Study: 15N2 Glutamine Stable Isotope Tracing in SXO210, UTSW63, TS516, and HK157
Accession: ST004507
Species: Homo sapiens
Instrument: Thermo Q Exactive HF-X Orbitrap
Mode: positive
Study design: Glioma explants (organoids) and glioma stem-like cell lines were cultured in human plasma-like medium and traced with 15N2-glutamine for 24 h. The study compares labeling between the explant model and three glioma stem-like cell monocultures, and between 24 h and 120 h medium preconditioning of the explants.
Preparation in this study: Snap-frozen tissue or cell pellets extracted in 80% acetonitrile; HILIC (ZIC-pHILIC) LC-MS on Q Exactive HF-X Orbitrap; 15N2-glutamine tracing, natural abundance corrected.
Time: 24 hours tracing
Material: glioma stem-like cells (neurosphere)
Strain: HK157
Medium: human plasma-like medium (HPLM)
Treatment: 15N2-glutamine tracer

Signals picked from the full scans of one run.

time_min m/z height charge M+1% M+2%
8.10 355.068 1.2e5 - - -
8.10 157.080 1.1e5 - - -
8.10 160.901 6.1e4 - - -
8.12 238.044 2.9e5 - - -
8.12 300.005 2.9e5 - - -
8.12 263.049 1.8e5 - - -
8.12 405.093 1.7e5 - - -
8.12 449.086 1.2e5 - - -
8.12 254.018 1.0e5 - - -
8.12 270.147 7.6e4 - - -
8.12 134.117 7.3e4 - - -
8.12 72.044 6.4e4 - - -
8.12 219.097 4.1e4 - - -
8.14 395.159 3.0e5 - - -
8.14 666.129 2.2e5 - - -
8.14 269.127 1.9e5 - - -
8.14 491.156 1.6e5 - - -
8.14 146.981 1.2e5 - - -
8.14 244.010 1.1e5 - - -
8.14 308.119 9.1e4 - - -
8.14 190.107 7.7e4 - - -
8.14 257.136 7.3e4 - - -
8.14 157.169 6.8e4 - - -
8.14 417.141 6.5e4 - - -
8.14 189.072 5.0e4 - - -
8.16 233.058 3.5e5 - - -
8.16 529.111 3.2e5 - - -
8.16 551.093 2.8e5 - - -
8.16 224.839 2.8e5 - - -
8.16 309.087 2.7e5 - - -
8.16 171.112 2.3e5 - - -
8.16 162.021 2.1e5 - - -
8.16 557.101 2.1e5 - - -
8.16 348.069 1.7e5 - - -
8.16 659.136 1.6e5 - - -
8.16 214.090 1.6e5 - - -
8.16 573.076 1.4e5 - - -
8.16 77.021 1.3e5 - - -
8.16 290.080 1.1e5 - - -
8.16 260.026 1.1e5 - - -
8.16 106.029 1.1e5 - - -
8.16 366.023 9.2e4 - - -
8.16 421.109 7.4e4 - - -
8.16 77.022 7.0e4 - - -
8.16 122.106 5.6e4 - - -
8.16 103.086 5.2e4 - - -
8.18 184.081 2.3e5 - - -
8.18 384.001 1.9e5 - - -
8.18 291.063 1.9e5 - - -
8.18 340.026 1.9e5 - - -
8.18 100.021 1.8e5 - - -
8.18 150.013 1.8e5 - - -
8.18 76.021 1.5e5 - - -
8.18 681.118 1.3e5 - - -
8.18 688.110 1.2e5 - - -
8.18 431.084 1.1e5 - - -
8.18 94.929 1.0e5 - - -
8.18 88.021 9.7e4 - - -
8.18 142.032 9.0e4 - - -
8.18 385.152 8.1e4 - - -
8.18 132.101 7.9e4 - - -
8.18 126.970 7.8e4 - - -
8.18 245.058 7.4e4 - - -
8.18 170.096 6.9e4 - - -
8.18 165.987 6.8e4 - - -
8.18 386.067 6.8e4 - - -
8.18 675.109 6.7e4 - - -
8.18 100.075 5.8e4 - - -
8.20 235.150 1.1e5 - - -
8.22 405.983 2.5e5 - - -
8.22 114.054 1.7e5 - - -
8.22 100.318 8.5e4 - - -
8.24 224.837 2.7e5 - - -
8.24 245.112 2.5e5 - - -
8.24 375.089 2.2e5 - - -
8.24 75.056 1.6e5 - - -
8.24 220.066 1.3e5 - - -
8.24 331.069 9.7e4 - - -
8.24 543.069 9.1e4 - - -
8.24 177.099 8.2e4 - - -
8.26 154.016 3.3e5 - - -
8.26 104.104 1.5e5 - - -
8.26 565.051 1.3e5 - - -
8.26 243.037 9.6e4 - - -
8.26 300.859 9.1e4 - - -
8.26 393.005 7.7e4 - - -
8.26 405.196 7.1e4 - - -
8.26 77.619 6.7e4 - - -
8.26 125.107 6.7e4 - - -
8.26 236.040 4.9e4 - - -
8.28 399.013 3.6e5 - - -
8.28 171.076 3.1e5 - - -
8.28 210.079 2.7e5 - - -
8.28 370.002 2.3e5 - - -
8.28 149.023 2.0e5 - - -
8.28 136.061 1.8e5 - - -
8.28 115.086 1.5e5 - - -
8.28 414.987 1.3e5 - - -
8.28 397.070 1.0e5 - - -
8.28 237.115 9.2e4 - - -
8.28 183.061 7.8e4 - - -
8.28 300.861 7.7e4 - - -
8.28 317.082 7.6e4 - - -
8.28 77.630 7.2e4 - - -
8.28 448.115 7.1e4 - - -
8.28 222.000 7.0e4 - - -
8.28 85.076 6.1e4 - - -
8.28 112.112 5.8e4 - - -
8.29 223.971 2.5e5 - - -
8.29 226.037 2.4e5 - - -
8.29 104.087 1.6e5 - - -
8.29 420.995 1.3e5 - - -
8.29 373.974 1.3e5 - - -
8.29 82.065 9.0e4 - - -
8.29 128.070 7.3e4 - - -
8.31 229.979 3.6e5 - - -
8.31 166.107 2.7e5 - - -
8.31 131.033 2.3e5 - - -
8.31 245.953 2.0e5 - - -
8.31 478.096 1.1e5 - - -
8.31 81.044 8.5e4 - - -
8.31 188.091 7.5e4 - - -
8.31 104.101 7.1e4 - - -
8.33 141.113 3.0e5 - - -
8.35 136.021 1.1e5 - - -
8.35 98.060 7.4e4 - - -
8.35 369.024 6.3e4 - - -
8.37 84.064 4.6e4 - - -
8.39 144.065 1.9e5 - - -
8.39 392.964 7.3e4 - - -
8.39 273.922 5.0e4 - - -
8.39 93.021 4.2e4 - - -
8.39 276.165 2.9e4 - - -
8.39 156.113 2.6e4 - - -
8.41 199.990 2.8e5 - - -
8.41 215.964 2.5e5 - - -
8.41 370.982 1.6e5 - - -
8.41 333.026 1.4e5 - - -
8.41 209.955 1.4e5 - - -
8.41 349.000 1.3e5 - - -
8.41 260.073 1.1e5 - - -
8.41 355.009 1.1e5 - - -
8.41 74.024 1.0e5 - - -
8.41 231.937 9.9e4 - - -
8.41 386.956 8.3e4 - - -
8.41 376.991 5.2e4 - - -
8.41 364.974 4.9e4 - - -
8.41 212.021 4.7e4 - - -
8.41 408.937 3.9e4 - - -
8.41 308.063 3.5e4 - - -
8.41 255.956 2.6e4 - - -
8.43 489.112 2.8e5 1 16 -
8.43 116.034 1.5e5 - - -
8.43 464.080 1.3e5 1 18 -
8.43 511.094 7.9e4 - - -
8.43 276.047 7.8e4 - - -
8.43 104.114 4.3e4 - - -
8.43 172.116 3.2e4 - - -
8.43 206.066 2.5e4 - - -
8.45 104.109 1.4e5 - - -
8.45 508.044 8.5e4 - - -
8.45 486.062 8.0e4 - - -
8.45 330.045 6.3e4 - - -
8.45 524.018 5.9e4 - - -
8.45 431.071 5.1e4 - - -
8.45 546.000 4.4e4 - - -
8.45 530.026 4.3e4 - - -
8.45 567.981 4.3e4 - - -
8.45 134.081 4.1e4 - - -
8.45 238.091 4.1e4 - - -
8.45 268.131 4.0e4 - - -
8.45 251.940 3.2e4 - - -
8.45 289.896 3.2e4 - - -
8.45 122.073 2.8e4 - - -
8.45 169.133 2.6e4 - - -
8.45 360.148 2.4e4 - - -
8.45 209.012 2.2e4 - - -
8.47 231.096 1.3e5 - - -
8.47 314.073 7.2e4 - - -
8.47 298.099 7.0e4 - - -
8.47 285.118 4.7e4 - - -
8.47 705.043 4.7e4 - - -
8.47 396.841 2.8e4 - - -
8.49 276.118 3.6e5 1 8 -
8.49 372.070 2.3e5 1 13 -
8.49 80.948 1.3e5 - - -
8.49 661.079 7.8e4 - - -
8.49 305.016 5.6e4 - - -
8.49 282.117 5.3e4 - - -
8.49 244.932 5.1e4 - - -
8.49 304.099 4.4e4 - - -
8.49 390.080 4.3e4 - - -
8.49 518.898 4.1e4 - - -
8.49 104.113 4.1e4 - - -
8.49 82.945 4.0e4 - - -
8.49 328.080 4.0e4 - - -
8.49 278.902 3.9e4 - - -
8.49 159.087 3.7e4 - - -
8.49 228.195 3.0e4 - - -
8.49 146.925 2.8e4 - - -
